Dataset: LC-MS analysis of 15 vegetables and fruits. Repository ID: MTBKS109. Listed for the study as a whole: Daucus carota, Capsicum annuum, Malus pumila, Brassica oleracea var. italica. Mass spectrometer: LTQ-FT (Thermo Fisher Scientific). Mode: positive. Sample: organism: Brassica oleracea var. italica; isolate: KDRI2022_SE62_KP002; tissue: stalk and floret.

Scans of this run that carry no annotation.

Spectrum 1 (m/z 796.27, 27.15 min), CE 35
[287.89, 39], [411.56, 49]
[532.47, 37], [567.02, 35]
[599.48, 70], [629.57, 46]
[630.20, 44], [695.30, 63]
[739.40, 39], [779.39, 100]

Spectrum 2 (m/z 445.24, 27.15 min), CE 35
[158.05, 21], [203.10, 100]
[226.09, 12], [252.04, 15]
[269.04, 51], [270.15, 14]
[287.09, 59], [312.24, 23]
[427.24, 47], [428.37, 11]

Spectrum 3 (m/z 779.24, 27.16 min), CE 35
[456.29, 65], [470.93, 52]
[580.12, 79], [581.30, 100]
[609.65, 51], [647.17, 49]
[663.40, 97], [700.27, 91]
[760.15, 66], [761.25, 98]

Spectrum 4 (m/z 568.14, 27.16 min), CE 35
[406.13, 5], [550.15, 100]

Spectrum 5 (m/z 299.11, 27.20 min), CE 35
[235.02, 100]

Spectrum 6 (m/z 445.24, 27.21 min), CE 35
[158.04, 20], [203.09, 100]
[226.16, 9], [251.99, 11]
[269.07, 40], [287.06, 57]
[312.13, 16], [383.29, 8]
[427.19, 35], [428.39, 9]

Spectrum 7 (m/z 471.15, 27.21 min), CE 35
[146.93, 100], [291.02, 39]
[309.15, 79], [343.27, 5]
[380.53, 5], [441.93, 8]
[453.14, 19], [454.13, 4]
[461.92, 6]

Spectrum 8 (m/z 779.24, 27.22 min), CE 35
[333.20, 38], [378.35, 52]
[494.45, 45], [537.26, 57]
[591.39, 40], [646.18, 60]
[662.59, 41], [670.93, 100]
[737.09, 88], [760.90, 55]

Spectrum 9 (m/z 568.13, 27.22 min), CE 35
[549.58, 11], [550.20, 100]

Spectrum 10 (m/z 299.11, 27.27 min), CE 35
[235.03, 100]

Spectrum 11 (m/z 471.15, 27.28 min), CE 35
[146.92, 74], [291.10, 40]
[309.03, 100], [343.22, 7]
[452.37, 8], [453.26, 19]
[455.28, 4], [456.26, 4]
[464.38, 4]

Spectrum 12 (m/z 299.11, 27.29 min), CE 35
[137.93, 10], [235.01, 16]
[236.00, 100], [282.12, 5]

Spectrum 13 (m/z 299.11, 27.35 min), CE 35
[235.03, 100]

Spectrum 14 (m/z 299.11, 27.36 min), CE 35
[119.87, 4], [137.95, 17]
[235.18, 22], [236.04, 100]
[246.07, 6], [282.02, 13]

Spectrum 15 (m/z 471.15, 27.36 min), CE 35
[146.94, 96], [291.10, 31]
[309.10, 100], [342.30, 5]
[434.14, 5], [452.93, 23]
[454.11, 5], [461.93, 17]

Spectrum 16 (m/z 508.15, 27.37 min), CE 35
[207.04, 14], [225.09, 100]
[230.94, 36], [345.84, 89]
[386.92, 28], [464.03, 17]
[488.22, 10], [490.31, 20]
[491.24, 9], [499.50, 25]

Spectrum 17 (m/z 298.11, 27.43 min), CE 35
[165.95, 100]

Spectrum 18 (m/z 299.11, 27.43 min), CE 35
[119.96, 5], [165.95, 8]
[167.03, 12], [235.06, 100]

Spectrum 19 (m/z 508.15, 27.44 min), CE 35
[183.07, 5], [207.17, 7]
[225.06, 100], [231.09, 11]
[284.13, 9], [345.77, 67]
[386.95, 22], [481.25, 5]
[490.10, 6]

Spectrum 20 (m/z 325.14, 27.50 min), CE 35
[145.93, 100], [268.13, 41]
[269.21, 6], [307.09, 19]
[307.86, 88]

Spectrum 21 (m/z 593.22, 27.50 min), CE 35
[307.86, 13], [325.03, 100]
[529.19, 15], [575.18, 6]
[575.99, 7]

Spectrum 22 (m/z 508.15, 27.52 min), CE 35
[207.04, 13], [224.99, 100]
[283.97, 8], [345.88, 54]
[386.93, 15], [490.20, 6]

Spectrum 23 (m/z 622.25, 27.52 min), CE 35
[306.86, 4], [308.11, 15]
[325.03, 100], [590.24, 5]
[604.26, 12], [605.20, 50]
[609.74, 5]

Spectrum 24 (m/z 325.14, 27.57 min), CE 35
[145.95, 100], [268.12, 41]
[269.25, 9], [306.54, 6]
[307.25, 17], [307.87, 93]

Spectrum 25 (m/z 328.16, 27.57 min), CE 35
[102.99, 12], [148.85, 49]
[231.13, 7], [310.12, 23]
[310.80, 100], [318.90, 5]

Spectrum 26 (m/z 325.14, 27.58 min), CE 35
[146.02, 33], [147.01, 38]
[164.00, 21], [181.89, 9]
[194.00, 100], [268.15, 16]
[269.13, 69], [270.18, 19]
[307.95, 21], [308.94, 88]

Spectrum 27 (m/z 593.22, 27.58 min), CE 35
[308.08, 11], [324.99, 100]
[442.23, 7], [446.23, 5]
[529.24, 30], [557.25, 4]
[570.66, 5], [575.29, 7]
[576.09, 9], [584.86, 11]

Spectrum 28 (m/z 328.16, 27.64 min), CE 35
[102.99, 9], [148.89, 45]
[309.63, 6], [310.66, 100]
[319.13, 6]

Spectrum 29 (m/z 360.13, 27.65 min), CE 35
[116.93, 6], [134.96, 12]
[146.92, 15], [162.95, 5]
[180.90, 100], [285.22, 5]
[316.15, 9], [342.07, 31]
[342.99, 18], [350.88, 14]

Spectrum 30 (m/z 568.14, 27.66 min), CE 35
[550.15, 100]
